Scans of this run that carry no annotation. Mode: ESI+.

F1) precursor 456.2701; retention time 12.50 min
mz	Height
89.061	6
121.062	6
142.098	5
144.076	5
146.090	6
149.103	5
166.088	6
186.892	4
188.103	4
204.103	7
216.921	4
232.134	5
233.164	6
277.230	5
282.184	6
304.190	6
322.244	4
331.175	4
345.187	5
348.224	8
389.216	15
394.996	4
403.722	5
407.216	5
419.234	5
454.237	4
454.291	4
456.268	100

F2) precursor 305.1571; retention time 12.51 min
mz	Height
113.063	4
212.233	3
262.961	3
280.841	3
305.153	100

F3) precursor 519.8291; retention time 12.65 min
mz	Height
80.054	22
87.046	32
89.058	60
91.053	19
121.078	18
133.081	71
135.082	20
137.134	18
164.113	18
177.110	65
184.887	20
186.942	22
215.090	24
243.146	21
248.134	22
279.230	27
325.281	20
364.199	19
481.265	23
501.346	20
503.297	41
504.285	24
508.838	25
509.342	62
509.841	19
511.312	100
517.365	55
519.833	36

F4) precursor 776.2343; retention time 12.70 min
mz	Height
167.053	14
223.063	55
224.068	10
225.045	33
268.982	14
281.052	12
285.009	47
286.010	11
297.082	17
299.059	88
300.063	20
355.069	89
356.068	25
357.064	21
359.028	35
360.025	13
361.022	9
371.099	100
372.099	36
373.100	15
429.089	26
431.075	9
445.121	46
446.116	23
447.112	9
503.099	11
773.444	27
774.447	20

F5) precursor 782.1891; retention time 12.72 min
mz	Height
167.052	12
223.062	14
225.040	22
225.064	12
227.037	14
266.997	9
285.009	18
286.012	9
287.004	11
297.083	8
299.065	24
300.061	21
301.059	10
302.059	11
355.077	12
356.072	17
357.063	18
359.031	10
371.101	26
372.103	14
373.099	26
431.092	14
446.113	8
447.120	15
505.108	9
713.428	10
780.513	14
782.187	100

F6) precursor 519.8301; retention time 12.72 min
mz	Height
89.060	57
133.084	80
144.075	26
177.111	68
188.093	26
190.892	28
199.126	24
220.124	26
233.190	42
233.209	33
254.145	29
277.212	71
299.902	28
304.191	46
321.243	37
324.230	30
326.710	35
349.178	31
452.776	41
453.263	56
455.257	52
503.309	44
508.841	29
509.352	76
511.317	100
511.822	39
517.361	58
519.828	44

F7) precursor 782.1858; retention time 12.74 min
mz	Height
177.111	16
223.061	21
225.044	26
226.043	18
226.074	20
283.029	19
285.008	35
299.068	21
300.064	22
301.061	30
355.061	36
357.067	64
358.061	30
359.050	17
360.035	21
361.016	18
371.104	30
372.097	56
373.096	59
409.297	18
446.136	17
504.102	18
582.368	18
713.444	89
714.461	38
779.505	40
780.516	69
782.188	100

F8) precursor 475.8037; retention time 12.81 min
mz	Height
89.057	87
121.066	33
133.084	43
144.074	34
165.089	38
166.091	28
177.112	35
188.108	20
199.127	19
210.108	20
221.134	23
226.113	31
233.189	32
254.140	30
270.148	22
276.153	36
277.227	35
324.236	21
363.175	22
408.746	38
409.257	23
411.228	75
439.258	20
459.279	100
465.318	24
467.284	39
467.787	38
473.333	33

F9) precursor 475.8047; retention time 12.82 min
mz	Height
89.061	82
121.065	28
122.066	30
133.086	39
165.090	28
177.112	40
210.115	40
221.139	51
233.186	24
254.137	31
276.156	34
277.210	40
295.691	25
304.697	21
408.747	28
411.231	86
411.731	23
415.259	23
459.280	100
460.277	26
464.817	45
465.319	63
467.287	72
467.789	35
473.329	34
473.759	29
474.242	30
475.799	69

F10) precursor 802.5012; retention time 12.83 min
mz	Height
89.059	3
121.065	2
133.087	4
139.072	2
171.057	2
188.071	3
199.089	2
233.193	2
243.118	3
276.112	2
287.148	3
299.064	2
316.181	2
331.169	3
419.223	3
435.222	3
463.252	2
479.250	2
551.302	4
567.294	2
595.326	2
669.430	3
730.401	2
798.553	8
799.436	2
799.550	9
800.649	2
802.498	100

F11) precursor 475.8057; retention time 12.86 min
mz	Height
89.062	60
121.065	41
124.080	36
133.070	31
140.034	30
165.202	30
166.087	33
177.107	43
199.123	63
233.194	36
254.140	62
283.171	38
326.212	37
327.198	33
348.215	31
353.663	47
367.198	48
374.866	38
400.244	37
408.772	60
411.229	100
411.735	40
412.239	30
459.287	98
464.816	34
467.295	64
473.335	38
473.834	31

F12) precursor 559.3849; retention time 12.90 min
mz	Height
80.948	28
89.058	41
92.057	24
121.063	55
133.083	66
134.087	30
149.093	22
174.167	24
175.093	31
177.109	44
178.110	34
221.134	50
226.956	31
265.168	30
277.220	52
303.231	23
397.285	24
403.253	37
428.236	24
434.252	33
447.251	31
497.300	37
530.326	29
552.863	53
553.364	27
553.861	25
557.297	26
559.391	100

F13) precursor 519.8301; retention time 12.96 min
mz	Height
87.041	30
88.049	18
89.057	30
113.135	26
121.066	31
133.086	100
136.959	23
166.094	19
177.120	20
190.899	31
195.125	20
199.124	26
212.976	18
221.140	18
233.183	32
243.162	21
278.213	24
371.232	19
393.206	18
452.768	20
453.288	27
455.253	33
455.755	24
476.313	27
503.300	46
508.850	30
512.315	24
519.833	27

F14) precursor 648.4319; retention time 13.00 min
mz	Height
89.058	25
121.062	10
133.092	34
134.996	11
151.095	10
163.105	13
169.098	12
177.110	35
204.031	10
221.137	19
233.191	33
234.202	20
254.719	17
259.201	18
259.223	12
262.099	15
277.214	24
278.217	16
321.237	13
323.173	12
353.217	14
365.291	13
420.990	11
434.261	12
516.356	10
564.342	14
581.369	16
648.431	100

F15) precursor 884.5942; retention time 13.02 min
mz	Height
87.046	7
89.059	13
131.068	4
133.030	2
133.087	6
147.080	6
179.107	2
199.089	3
233.191	8
234.201	2
269.242	2
277.215	11
278.216	4
311.312	2
397.240	2
435.236	3
535.311	3
639.359	2
656.365	2
713.446	44
714.450	22
715.453	7
757.477	2
773.168	3
801.487	2
867.582	4
884.596	100

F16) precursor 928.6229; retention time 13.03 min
mz	Height
89.059	22
121.066	8
133.084	8
177.113	14
233.184	14
277.109	5
277.217	13
278.223	6
284.811	5
287.159	7
346.788	5
486.765	6
522.332	12
589.862	5
613.174	5
625.395	10
669.398	7
757.470	95
758.477	54
759.464	19
802.540	5
856.823	5
912.598	7
923.998	7
924.271	5
924.490	8
925.611	7
928.623	100

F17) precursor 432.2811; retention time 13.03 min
mz	Height
87.047	17
89.058	24
133.086	12
145.046	15
233.193	10
254.143	13
265.168	8
317.201	8
347.171	12
366.021	10
374.126	9
397.225	6
415.251	100
416.253	9
419.034	5
430.167	8
430.391	8
432.284	50

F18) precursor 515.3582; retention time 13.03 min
mz	Height
89.061	20
102.059	15
121.053	14
133.086	100
167.104	13
177.110	39
184.887	17
190.900	16
195.130	15
199.124	16
209.115	25
210.117	22
219.176	17
221.131	17
233.183	13
234.185	13
247.155	13
278.214	22
290.830	13
331.163	13
403.229	39
404.191	18
404.239	18
452.779	17
508.854	13
509.860	16
512.289	16
515.365	64

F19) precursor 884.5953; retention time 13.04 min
mz	Height
89.059	3
96.918	2
133.086	6
134.035	2
135.081	2
163.109	2
165.098	4
175.091	3
177.110	4
233.192	6
234.187	3
246.103	2
277.219	6
287.142	2
321.245	2
375.193	2
581.382	2
609.203	2
653.404	2
669.410	3
713.447	36
714.439	20
715.469	4
867.576	7
868.569	3
869.566	2
881.585	2
884.595	100

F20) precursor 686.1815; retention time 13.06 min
mz	Height
209.014	8
223.063	69
224.063	12
225.042	93
227.023	16
268.976	8
281.053	22
283.030	15
285.010	20
286.010	16
297.082	43
298.083	12
299.060	76
300.061	15
301.064	14
355.069	52
356.071	41
357.063	24
371.099	100
372.101	30
373.088	24
429.093	33
430.081	10
431.083	9
445.113	9
683.396	36
684.393	14
686.181	53

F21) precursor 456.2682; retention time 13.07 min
mz	Height
131.074	8
133.088	16
136.085	13
149.100	9
158.960	9
177.109	18
199.150	9
200.092	11
205.110	8
210.113	10
232.122	12
233.190	21
254.134	10
270.144	22
273.134	13
282.691	15
287.036	12
292.155	9
348.720	15
389.215	14
408.202	8
437.237	9
450.975	11
451.236	24
453.225	12
454.209	11
454.364	8
456.269	100

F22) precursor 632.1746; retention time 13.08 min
mz	Height
167.058	12
168.055	17
223.063	47
225.043	43
226.048	16
227.022	12
227.042	24
267.003	21
284.029	15
285.006	28
287.004	33
299.060	27
300.064	53
301.062	15
356.069	14
357.074	17
358.072	16
360.029	17
361.028	22
371.096	15
372.106	20
373.095	21
374.103	16
375.080	19
447.112	15
628.398	28
629.394	12
632.168	100

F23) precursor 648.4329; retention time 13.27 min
mz	Height
89.058	11
151.099	9
165.091	39
167.052	12
177.136	11
209.120	14
213.123	10
217.118	11
233.188	31
235.191	10
239.166	11
242.937	12
253.142	10
271.148	11
277.217	35
296.805	10
297.115	10
311.131	13
345.111	10
411.111	9
478.757	9
481.267	16
518.908	9
581.372	23
582.361	15
584.339	10
645.501	14
648.425	100

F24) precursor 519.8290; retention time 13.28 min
mz	Height
89.060	100
133.085	98
134.090	14
169.106	15
175.095	18
190.902	37
210.111	18
221.142	27
233.185	24
277.212	18
284.813	24
317.709	15
319.212	14
321.242	28
326.715	17
349.183	16
407.211	19
503.299	37
504.308	18
505.295	16
508.836	67
509.031	15
509.337	53
511.319	20
511.820	38
517.374	20
517.842	18
519.832	48

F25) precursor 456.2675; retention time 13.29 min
mz	Height
89.060	8
133.088	5
159.111	6
162.960	8
177.111	7
184.885	8
188.098	6
190.052	8
233.195	6
243.123	6
247.136	6
254.144	17
260.116	8
275.253	6
276.157	6
278.217	9
284.915	8
298.862	6
309.184	6
329.158	7
389.720	13
445.267	5
445.793	8
446.763	13
449.027	8
453.791	13
454.210	12
456.268	100

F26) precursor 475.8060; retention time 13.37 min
mz	Height
89.061	100
133.087	66
134.082	20
144.072	17
148.081	16
155.095	20
166.091	28
177.110	36
188.104	25
209.116	18
226.118	16
233.193	30
270.143	16
277.218	51
283.181	25
298.162	20
304.194	19
311.128	16
326.195	17
336.188	16
342.194	16
401.257	16
411.228	21
451.234	30
459.281	87
460.280	18
465.325	18
467.791	21

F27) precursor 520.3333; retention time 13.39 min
mz	Height
89.059	43
133.086	52
144.076	20
146.095	24
147.078	29
178.104	23
190.901	41
232.128	18
243.126	25
265.159	18
284.810	20
292.831	18
295.686	20
324.726	17
358.819	20
360.217	21
407.202	20
416.247	17
452.744	17
500.822	17
503.310	51
508.831	33
509.362	34
511.314	38
512.844	18
517.361	51
518.373	21
520.339	100

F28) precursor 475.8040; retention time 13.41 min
mz	Height
89.057	23
113.131	16
121.065	15
133.086	100
155.097	16
165.089	40
166.087	19
177.114	38
199.123	14
232.130	19
233.187	23
260.166	17
277.216	17
278.217	19
283.179	14
287.151	15
304.199	15
339.149	14
359.248	16
363.176	13
400.236	19
408.740	28
411.222	53
451.227	17
459.289	37
464.820	15
467.290	17
475.799	22

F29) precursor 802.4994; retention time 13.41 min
mz	Height
171.063	2
199.094	2
201.072	2
215.096	3
233.190	2
243.117	3
271.154	4
287.143	4
303.141	3
311.127	2
375.201	4
391.184	3
419.225	2
479.242	2
507.283	2
551.297	2
581.355	1
595.325	2
669.434	4
670.418	3
671.416	2
713.449	2
781.522	2
798.548	10
799.547	5
800.620	1
800.980	2
802.499	100

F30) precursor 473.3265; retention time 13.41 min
mz	Height
89.058	46
93.070	20
102.067	16
121.064	76
133.087	100
147.078	27
165.089	23
172.080	16
177.110	31
188.099	20
203.117	16
221.139	35
233.190	33
277.215	60
282.178	20
315.185	30
321.226	18
321.250	15
359.208	56
407.199	22
410.254	19
411.231	30
459.270	25
459.305	19
464.809	56
467.283	19
467.787	20
471.338	35

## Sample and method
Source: Citrus sinensis
Acquired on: maXis 4G
Extract: ethanol (100%)
Material: leaf
Title: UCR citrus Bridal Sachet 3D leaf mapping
